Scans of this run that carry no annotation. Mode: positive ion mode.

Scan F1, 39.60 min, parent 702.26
508.30;8, 525.49;8
526.23;100, 664.09;5
665.98;6, 683.74;5
684.38;21, 692.49;5
702.31;11

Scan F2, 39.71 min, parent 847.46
537.29;3, 597.05;13
621.23;8, 693.55;9
694.24;100, 733.00;5
749.06;8, 762.42;5
830.32;4, 847.27;7

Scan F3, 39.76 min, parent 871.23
488.72;26, 616.80;19
701.43;19, 718.44;22
725.46;18, 784.17;22
785.32;40, 810.15;81
828.66;20, 871.18;100

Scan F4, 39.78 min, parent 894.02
607.12;4, 740.36;5
757.42;6, 776.34;7
808.28;5, 809.20;100
825.45;5, 835.23;14
836.31;13, 893.70;5

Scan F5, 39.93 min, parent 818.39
410.60;11, 430.33;7
546.49;20, 555.17;8
614.39;35, 665.32;10
682.39;100, 749.35;17
750.50;44, 818.20;19

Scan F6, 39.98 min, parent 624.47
337.08;5, 352.65;21
362.05;4, 362.66;13
420.35;60, 488.35;81
498.67;19, 547.13;12
556.34;31, 624.31;100

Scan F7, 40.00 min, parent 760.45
352.28;6, 420.46;18
430.42;19, 488.59;67
556.41;68, 624.48;100
634.51;7, 692.49;72
743.48;10, 760.34;75

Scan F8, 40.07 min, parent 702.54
226.49;6, 362.49;19
430.57;100, 498.53;31
566.45;49, 634.43;25

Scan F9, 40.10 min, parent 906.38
362.54;8, 430.55;29
498.53;27, 566.50;34
634.47;83, 701.77;4
702.45;89, 770.38;100
837.40;9, 838.38;18

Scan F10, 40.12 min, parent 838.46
362.52;8, 430.55;45
498.47;18, 566.51;65
634.45;37, 702.42;100
770.36;20, 838.47;5

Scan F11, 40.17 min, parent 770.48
362.56;54, 430.53;83
498.49;76, 566.44;96
633.35;5, 634.27;64
702.35;100

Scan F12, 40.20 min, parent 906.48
430.59;28, 498.49;24
566.46;36, 634.37;76
702.39;88, 770.38;100
826.34;10, 837.14;8
838.33;16, 906.44;19

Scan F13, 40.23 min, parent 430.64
226.65;58, 294.37;12
297.84;6, 317.35;6
335.07;4, 362.49;100

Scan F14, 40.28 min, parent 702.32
430.40;22, 497.11;8
498.40;10, 526.19;100
566.64;12, 601.24;7
664.21;16, 666.37;18
667.38;6, 681.96;17

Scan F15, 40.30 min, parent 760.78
420.36;24, 497.94;52
498.74;23, 556.31;49
624.41;87, 675.10;38
692.24;23, 725.32;50
743.17;28, 760.44;100

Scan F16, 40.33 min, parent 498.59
226.58;24, 266.28;7
362.55;94, 430.60;100
498.19;4

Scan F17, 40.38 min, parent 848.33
539.29;3, 551.21;3
610.86;12, 694.21;82
695.22;29, 751.43;5
829.22;4, 848.25;100

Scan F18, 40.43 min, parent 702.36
418.15;14, 430.90;7
508.10;21, 526.06;100
566.46;5, 633.88;4
684.10;10

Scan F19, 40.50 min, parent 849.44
561.40;6, 579.82;9
594.37;7, 595.01;6
597.98;8, 694.18;12
695.16;41, 696.12;32
716.04;19, 849.25;100

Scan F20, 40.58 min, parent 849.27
593.03;8, 593.99;9
613.11;11, 634.51;9
650.72;9, 694.19;34
695.18;58, 696.26;36
791.39;10, 849.23;100

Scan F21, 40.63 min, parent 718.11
513.68;10, 541.25;29
542.12;100, 581.23;38
599.68;10, 649.01;16
679.70;3, 700.87;10

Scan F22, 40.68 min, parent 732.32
426.42;3, 527.26;7
528.50;11, 538.39;6
556.24;100, 607.25;7
663.80;5, 674.13;5
722.88;28

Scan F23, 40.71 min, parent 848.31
483.81;5, 579.54;8
592.85;3, 597.07;7
598.19;5, 610.85;4
694.21;100, 695.18;36
752.52;3, 848.32;64

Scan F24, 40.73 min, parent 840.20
396.96;24, 443.96;39
481.96;65, 526.98;15
567.25;12, 571.05;100
578.53;24, 703.36;24
706.99;17, 724.93;14

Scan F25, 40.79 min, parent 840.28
397.02;47, 443.89;28
482.20;45, 500.80;11
570.94;100, 578.30;15
706.99;18, 725.08;29
771.42;13, 822.27;42

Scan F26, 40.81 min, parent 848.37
596.91;4, 597.95;3
694.13;54, 695.13;48
712.55;5, 750.89;3
779.35;3, 785.12;4
829.97;3, 848.32;100

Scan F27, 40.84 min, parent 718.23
338.77;18, 524.10;11
542.13;100, 582.36;5
649.32;8, 667.02;12
670.28;23, 673.93;9
700.28;28, 708.75;11

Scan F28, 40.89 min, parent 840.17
397.04;83, 482.01;68
517.71;21, 567.41;23
570.93;100, 579.78;19
628.01;18, 644.75;25
794.06;36, 821.99;39

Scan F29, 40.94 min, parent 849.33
593.86;16, 596.99;12
599.10;10, 611.97;13
694.18;43, 695.15;93
696.04;47, 802.42;19
831.26;14, 849.22;100

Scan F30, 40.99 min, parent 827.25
358.85;7, 443.78;47
445.04;9, 467.93;15
556.90;100, 562.35;9
690.14;10, 726.86;13
731.30;23, 807.69;18

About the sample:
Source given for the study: six distinct collections of cyanobacteria
Mass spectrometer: LCQ Classic
Preparation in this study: Cyanobacterial extracts fractionated into nine fractions by polarity; LC-MS/MS on an LCQ Classic.
Study: Molecular networking as a dereplication strategy-Figure 3
